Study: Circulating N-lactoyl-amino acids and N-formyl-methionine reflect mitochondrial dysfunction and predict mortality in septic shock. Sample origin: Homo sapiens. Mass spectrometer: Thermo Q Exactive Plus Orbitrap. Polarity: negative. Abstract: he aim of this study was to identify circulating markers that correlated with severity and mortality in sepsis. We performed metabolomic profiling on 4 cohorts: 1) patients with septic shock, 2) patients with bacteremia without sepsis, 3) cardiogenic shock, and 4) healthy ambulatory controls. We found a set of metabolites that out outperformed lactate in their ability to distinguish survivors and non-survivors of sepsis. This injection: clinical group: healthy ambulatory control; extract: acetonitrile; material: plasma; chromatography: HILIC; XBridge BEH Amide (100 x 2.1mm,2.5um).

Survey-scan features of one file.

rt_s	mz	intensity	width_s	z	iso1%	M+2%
290	196.061	1.7e5	7	-	-	-
290	194.906	1.1e5	15	-	-	-
290	199.170	7.6e4	52	-	-	-
290	194.026	7.4e4	7	-	-	-
290	139.031	5.3e4	9	-	-	-
290	102.038	5.2e4	49	-	-	-
290	97.005	3.4e4	7	-	-	-
291	134.028	5.0e5	7	-	-	-
291	476.025	3.1e5	4	-	-	-
291	156.053	2.1e5	14	-	-	-
291	124.002	1.7e5	8	-	-	-
291	327.063	1.3e5	4	-	-	-
291	175.061	7.9e4	7	-	-	-
291	181.953	7.5e4	7	-	-	-
291	345.002	6.8e4	5	-	-	-
291	159.066	5.2e4	7	-	-	-
291	162.049	3.6e4	37	-	-	-
291	127.076	3.4e4	6	-	-	-
291	187.097	3.2e4	20	-	-	-
291	299.968	3.1e4	9	-	-	-
291	233.155	3.0e4	21	-	-	-
291	118.005	2.9e4	41	-	-	-
292	103.040	6.8e5	9	-	-	-
292	307.047	5.4e5	6	-	-	-
292	98.025	4.1e5	129	-	-	-
292	198.075	4.0e5	7	-	-	-
292	144.067	2.3e5	14	-	-	-
292	564.997	2.0e5	7	-	-	-
292	197.082	1.1e5	6	-	-	-
292	296.135	8.8e4	6	-	-	-
292	92.026	8.6e4	44	-	-	-
292	326.109	7.8e4	12	-	-	-
292	379.069	7.0e4	11	-	-	-
292	285.095	6.1e4	7	-	-	-
292	397.116	5.6e4	18	-	-	-
292	234.062	5.2e4	7	-	-	-
292	566.993	5.1e4	6	-	-	-
292	365.089	5.0e4	12	-	-	-
292	122.033	4.4e4	15	-	-	-
292	235.098	4.2e4	5	-	-	-
292	80.965	3.9e4	6	-	-	-
292	88.988	3.1e4	19	-	-	-
294	281.067	7.7e5	8	1	6	-
294	227.961	3.7e5	6	-	-	-
294	74.025	3.4e5	9	-	-	-
294	286.978	2.5e5	8	-	-	-
294	257.078	2.4e5	6	-	-	-
294	275.032	2.4e5	8	-	-	-
294	119.976	2.1e5	6	-	-	-
294	396.019	1.1e5	6	-	-	-
294	150.017	1.1e5	8	-	-	-
294	334.095	9.7e4	6	-	-	-
294	523.029	8.3e4	5	-	-	-
294	343.995	7.3e4	12	-	-	-
294	164.012	7.2e4	8	-	-	-
294	189.040	6.9e4	19	-	-	-
294	84.046	6.5e4	9	-	-	-
294	545.011	4.9e4	5	-	-	-
294	126.056	2.9e4	8	-	-	-
294	139.015	2.8e4	9	-	-	-
295	499.051	5.7e5	6	-	-	-
295	521.033	5.2e5	7	-	-	-
295	125.007	4.2e5	15	-	-	-
295	191.108	2.1e5	8	-	-	-
295	116.030	2.1e5	9	-	-	-
295	125.004	2.0e5	15	-	-	-
295	624.066	1.8e5	5	-	-	-
295	646.048	1.8e5	5	-	-	-
295	771.062	1.5e5	5	-	-	-
295	749.081	1.4e5	5	-	-	-
295	793.045	1.1e5	5	-	-	-
295	351.074	1.1e5	11	-	-	-
295	174.077	1.1e5	7	-	-	-
295	501.047	8.3e4	5	-	-	-
295	896.076	8.3e4	5	-	-	-
295	106.981	6.5e4	8	-	-	-
295	223.933	5.7e4	5	-	-	-
295	135.012	4.0e4	6	-	-	-
295	408.045	3.9e4	5	-	-	-
295	310.009	3.7e4	6	-	-	-
296	418.001	3.6e5	7	-	-	-
296	116.035	3.1e5	15	-	-	-
296	543.015	2.9e5	7	-	-	-
296	175.018	2.1e5	8	-	-	-
296	164.000	1.8e5	8	-	-	-
296	357.110	1.5e5	6	-	-	-
296	417.155	1.3e5	5	-	-	-
296	482.124	1.1e5	6	-	-	-
296	423.175	9.8e4	5	-	-	-
296	433.974	7.1e4	6	-	-	-
296	316.045	6.7e4	13	-	-	-
296	337.095	5.1e4	8	-	-	-
296	94.005	4.1e4	45	-	-	-
296	246.003	2.8e4	6	-	-	-
297	292.140	2.5e5	12	1	18	-
297	298.160	2.3e5	13	-	-	-
297	452.138	2.0e5	5	-	-	-
297	130.051	2.0e5	26	-	-	-
297	185.057	1.1e5	23	-	-	-
297	328.963	1.1e5	5	-	-	-
297	334.081	6.5e4	7	-	-	-
297	353.007	6.1e4	7	-	-	-
297	310.997	5.5e4	6	-	-	-
297	330.959	4.9e4	6	-	-	-
297	273.008	4.9e4	7	-	-	-
297	84.029	4.7e4	50	-	-	-
297	123.056	4.6e4	47	-	-	-
297	419.996	4.6e4	6	-	-	-
297	297.972	4.3e4	6	-	-	-
297	211.098	4.2e4	11	-	-	-
297	174.105	3.2e4	6	-	-	-
298	181.966	6.6e5	7	-	-	-
298	102.056	3.1e5	8	-	-	-
298	292.072	2.7e5	5	-	-	-
298	208.985	2.7e5	6	-	-	-
298	183.963	2.2e5	7	-	-	-
298	338.109	4.6e4	5	-	-	-
299	299.089	7.8e5	5	-	-	-
299	118.041	5.5e5	4	-	-	-
299	92.928	2.0e5	16	-	-	-
299	239.991	1.1e5	4	-	-	-
299	158.119	8.9e4	5	-	-	-
299	295.084	5.6e4	5	-	-	-
301	206.010	6.3e5	8	-	-	-
301	128.072	5.9e5	7	-	-	-
301	116.972	3.9e5	7	-	-	-
301	97.041	3.7e5	130	-	-	-
301	245.043	2.6e5	7	-	-	-
301	261.029	1.9e5	8	-	-	-
301	135.040	1.8e5	6	-	-	-
301	193.017	1.7e5	8	-	-	-
301	118.970	1.6e5	8	-	-	-
301	213.113	1.5e5	10	-	-	-
301	247.040	8.5e4	5	-	-	-
301	210.038	7.8e4	13	-	-	-
302	369.121	7.6e5	9	1	14	-
302	154.062	6.7e5	3	-	-	-
302	285.083	6.4e5	10	-	-	-
302	291.103	6.2e5	9	-	-	-
302	169.062	5.9e5	9	-	-	-
302	360.097	4.0e5	7	-	-	-
302	142.051	3.3e5	7	-	-	-
302	366.118	2.5e5	8	-	-	-
302	115.053	2.3e5	5	-	-	-
302	288.014	1.7e5	5	-	-	-
302	160.062	1.6e5	14	-	-	-
302	287.098	1.5e5	7	-	-	-
302	374.145	1.5e5	8	-	-	-
302	247.069	9.8e4	15	-	-	-
302	309.088	6.6e4	6	-	-	-
303	306.087	7.3e5	6	-	-	-
303	129.019	7.0e5	22	-	-	-
303	103.040	6.5e5	27	-	-	-
303	215.021	5.7e5	8	-	-	-
303	111.020	5.5e5	7	-	-	-
303	278.062	4.1e5	6	-	-	-
303	84.951	3.9e5	14	-	-	-
303	73.020	3.1e5	5	-	-	-
303	122.028	3.1e5	6	-	-	-
303	305.023	2.7e5	15	-	-	-
303	210.089	2.5e5	6	-	-	-
303	244.067	2.3e5	7	-	-	-
303	302.092	2.1e5	5	-	-	-
303	368.124	2.0e5	8	-	-	-
303	173.093	1.9e5	9	-	-	-
303	202.072	1.8e5	8	-	-	-
303	112.040	1.5e5	26	-	-	-
303	123.962	1.5e5	18	-	-	-
303	124.040	1.1e5	36	-	-	-
303	160.025	9.7e4	19	-	-	-
303	262.070	8.7e4	15	-	-	-
304	370.182	7.4e5	9	-	-	-
304	299.136	5.2e5	6	-	-	-
304	175.072	4.5e5	7	-	-	-
304	124.003	3.6e5	8	-	-	-
304	176.039	3.2e5	7	-	-	-
304	132.067	3.1e5	5	-	-	-
304	203.104	3.0e5	7	-	-	-
304	353.157	2.7e5	6	-	-	-
304	308.112	1.7e5	5	-	-	-
304	310.114	1.7e5	7	-	-	-
304	362.146	1.7e5	6	-	-	-
304	201.113	1.6e5	6	-	-	-
304	108.030	1.6e5	14	-	-	-
304	356.102	1.5e5	6	-	-	-
304	264.073	1.3e5	12	-	-	-
304	127.051	9.7e4	6	-	-	-
304	376.156	9.4e4	7	-	-	-
305	375.141	6.5e5	9	-	-	-
305	179.063	3.6e5	9	-	-	-
305	190.072	3.1e5	9	-	-	-
305	275.108	2.7e5	12	-	-	-
305	264.035	1.6e5	9	-	-	-
305	161.009	1.6e5	16	-	-	-
305	263.012	1.4e5	13	-	-	-
305	270.092	1.4e5	8	-	-	-
305	275.089	1.3e5	6	-	-	-
305	199.098	1.1e5	6	-	-	-
305	105.017	1.1e5	12	-	-	-
305	259.013	1.1e5	14	-	-	-
305	624.338	1.0e5	5	-	-	-
305	224.078	9.0e4	6	-	-	-
306	133.051	7.6e5	6	-	-	-
306	115.040	6.0e5	15	-	-	-
306	253.057	4.6e5	14	-	-	-
306	311.666	4.2e5	6	2	46	-
306	305.119	3.8e5	5	-	-	-
306	299.098	3.6e5	6	-	-	-
306	84.009	1.8e5	10	-	-	-
306	112.016	1.8e5	6	-	-	-
306	255.072	1.2e5	8	-	-	-
306	186.077	1.2e5	14	-	-	-
306	158.989	1.1e5	10	-	-	-
306	328.984	9.5e4	12	-	-	-
306	119.078	8.3e4	8	-	-	-
308	216.099	3.5e5	5	-	-	-
308	401.697	3.4e5	7	2	40	-
308	145.062	3.2e5	12	-	-	-
308	127.001	3.2e5	14	-	-	-
308	272.098	3.1e5	12	-	-	-
308	404.707	3.0e5	7	-	-	-
308	175.025	2.6e5	6	-	-	-
308	215.050	2.1e5	8	-	-	-
308	158.046	1.8e5	9	-	-	-
308	86.052	1.7e5	12	-	-	-
308	407.096	1.7e5	12	-	-	-
308	204.051	1.6e5	13	-	-	-
308	221.071	1.5e5	14	-	-	-
308	246.981	1.3e5	16	-	-	-
308	179.069	1.2e5	13	-	-	-
308	195.051	1.1e5	20	-	-	-
308	507.208	1.0e5	5	-	-	-
308	118.918	7.8e4	29	-	-	-
309	221.163	4.3e5	14	-	-	-
309	269.088	4.1e5	12	-	-	-
309	135.048	3.2e5	12	-	-	-
309	214.926	3.1e5	12	-	-	-
309	94.039	3.0e5	12	-	-	-
309	278.118	2.8e5	12	-	-	-
309	329.109	2.8e5	8	-	-	-
309	217.021	2.4e5	14	-	-	-
309	371.126	2.4e5	15	-	-	-
309	223.041	2.3e5	13	-	-	-
309	182.997	2.2e5	6	-	-	-
309	547.169	2.0e5	15	-	-	-
309	178.975	1.7e5	11	-	-	-
309	327.101	1.5e5	15	-	-	-
309	217.137	1.4e5	15	-	-	-
309	71.034	1.2e5	10	-	-	-
309	118.084	1.1e5	10	-	-	-
309	225.088	8.2e4	13	-	-	-
310	148.052	7.5e5	13	-	-	-
310	244.094	7.4e5	10	-	-	-
310	76.040	5.1e5	13	-	-	-
310	120.057	4.5e5	12	-	-	-
310	225.062	4.5e5	12	-	-	-
310	231.082	4.0e5	13	-	-	-
310	182.057	3.9e5	6	-	-	-
310	107.035	3.3e5	10	-	-	-
310	117.033	3.0e5	8	-	-	-
310	99.045	2.7e5	14	-	-	-
310	227.079	2.6e5	10	-	-	-
310	104.062	2.5e5	10	-	-	-
310	267.079	2.4e5	13	-	-	-
310	153.059	2.4e5	8	-	-	-
310	171.066	2.1e5	11	-	-	-
310	377.146	2.0e5	16	-	-	-
310	99.020	1.9e5	103	-	-	-
310	317.130	1.8e5	5	-	-	-
310	311.110	1.6e5	6	-	-	-
310	277.087	1.6e5	12	-	-	-
310	381.150	1.5e5	16	-	-	-
310	293.176	1.5e5	15	-	-	-
310	552.192	1.5e5	13	-	-	-
310	174.060	1.4e5	13	-	-	-
310	558.211	1.4e5	10	-	-	-
310	144.067	1.2e5	11	-	-	-
310	182.027	1.1e5	13	-	-	-
310	159.030	9.8e4	12	-	-	-
310	94.030	9.7e4	16	-	-	-
310	178.072	7.5e4	12	-	-	-
311	183.070	7.6e5	10	-	-	-
311	227.087	6.7e5	11	-	-	-
311	99.009	5.4e5	14	-	-	-
311	97.030	5.1e5	12	-	-	-
311	153.017	4.9e5	13	-	-	-
311	553.189	4.2e5	13	-	-	-
311	77.016	4.1e5	12	-	-	-
311	559.209	4.0e5	12	-	-	-
311	159.077	3.8e5	7	-	-	-
311	110.045	3.2e5	10	-	-	-
311	364.136	2.6e5	10	-	-	-
311	252.066	2.5e5	6	-	-	-
311	147.030	2.4e5	25	-	-	-
311	261.059	2.2e5	13	-	-	-
311	169.070	2.2e5	9	-	-	-
311	120.045	2.1e5	12	-	-	-
311	370.156	2.0e5	9	-	-	-
311	207.051	1.6e5	10	-	-	-
311	76.028	1.4e5	9	-	-	-
311	201.038	1.3e5	12	-	-	-
311	74.003	1.3e5	7	-	-	-
311	91.059	1.3e5	8	-	-	-
311	222.941	1.2e5	14	-	-	-
311	111.009	1.2e5	22	-	-	-
311	216.925	1.2e5	15	-	-	-
311	107.042	1.1e5	9	-	-	-
311	151.059	1.1e5	9	-	-	-
311	174.037	1.1e5	10	-	-	-
311	221.017	1.0e5	12	-	-	-
311	157.051	9.8e4	22	-	-	-
311	215.078	9.6e4	10	-	-	-
312	221.067	7.4e5	14	-	-	-
312	495.224	6.0e5	5	1	23	-
312	102.046	4.8e5	10	-	-	-
312	156.027	4.3e5	13	-	-	-
312	378.140	3.1e5	14	-	-	-
312	288.140	2.7e5	5	-	-	-
312	133.014	2.6e5	17	-	-	-
312	91.004	2.6e5	11	-	-	-
312	282.084	2.3e5	6	-	-	-
312	237.092	2.3e5	12	-	-	-
312	181.029	2.1e5	6	-	-	-
312	321.080	2.0e5	15	-	-	-
312	81.035	2.0e5	14	-	-	-
312	152.056	1.8e5	11	-	-	-
312	183.061	1.8e5	14	-	-	-
312	319.664	1.7e5	6	-	-	-
312	335.129	1.6e5	9	-	-	-
312	156.050	1.6e5	9	-	-	-
312	255.114	1.2e5	13	-	-	-
312	110.025	1.2e5	37	-	-	-
312	99.028	8.5e4	9	-	-	-
313	315.093	5.0e5	9	-	-	-
313	259.077	4.7e5	13	-	-	-
313	142.020	4.3e5	37	-	-	-
313	117.019	4.2e5	19	-	-	-
313	321.113	4.1e5	9	-	-	-
313	282.119	2.9e5	5	-	-	-
313	220.942	2.7e5	12	-	-	-
313	128.005	2.2e5	12	-	-	-
313	162.041	2.2e5	6	-	-	-
313	215.067	2.0e5	15	-	-	-
313	205.052	1.2e5	18	-	-	-
313	181.009	1.1e5	16	-	-	-
313	134.036	9.7e4	8	-	-	-
313	114.992	8.8e4	8	-	-	-
313	243.124	7.9e4	7	-	-	-
315	342.119	5.7e5	6	1	19	-
315	348.140	5.2e5	6	-	-	-
315	193.072	2.2e5	9	-	-	-
315	118.051	1.5e5	14	-	-	-
315	118.970	1.0e5	7	-	-	-
315	166.984	8.8e4	25	-	-	-
315	138.020	8.7e4	30	-	-	-
316	267.110	4.1e5	4	-	-	-
316	275.054	3.0e5	6	-	-	-
316	168.981	1.7e5	5	-	-	-
316	353.009	1.6e5	6	-	-	-
316	135.045	9.6e4	50	-	-	-
316	230.103	7.9e4	6	-	-	-
316	283.141	7.8e4	5	-	-	-
316	144.045	6.4e4	7	-	-	-
317	183.035	7.7e5	7	1	13	-
317	256.991	4.8e5	5	-	-	-
317	224.980	4.5e5	7	-	-	-
317	145.014	4.1e5	7	-	-	-
317	347.085	4.0e5	6	-	-	-
317	158.082	3.4e5	6	-	-	-
317	160.089	2.6e5	5	-	-	-
317	96.960	2.4e5	10	-	-	-
317	278.070	2.0e5	5	-	-	-
317	285.002	2.0e5	5	-	-	-
317	353.105	1.5e5	5	-	-	-
317	245.043	1.4e5	7	-	-	-
317	337.095	1.3e5	7	-	-	-
317	226.977	1.2e5	6	-	-	-
317	117.929	1.2e5	21	-	-	-
317	174.041	1.2e5	20	-	-	-
317	343.115	1.0e5	6	-	-	-
317	199.007	9.2e4	21	-	-	-
317	171.103	8.9e4	12	-	-	-
317	140.030	7.8e4	7	-	-	-
317	113.036	7.7e4	28	-	-	-
317	126.905	7.5e4	12	-	-	-
317	88.988	7.2e4	6	-	-	-
317	246.962	5.7e4	5	-	-	-
317	156.001	5.0e4	12	-	-	-
317	132.020	4.5e4	11	-	-	-
318	547.042	5.1e5	5	-	-	-
318	209.067	4.7e5	6	-	-	-
318	134.895	4.6e5	5	-	-	-
318	266.946	4.2e5	5	-	-	-
318	124.015	3.9e5	5	-	-	-
318	737.052	3.6e5	5	-	-	-
318	372.042	2.5e5	5	-	-	-
318	278.981	2.2e5	6	-	-	-
318	112.999	2.0e5	7	-	-	-
318	379.013	1.9e5	5	-	-	-
318	200.986	1.8e5	8	-	-	-
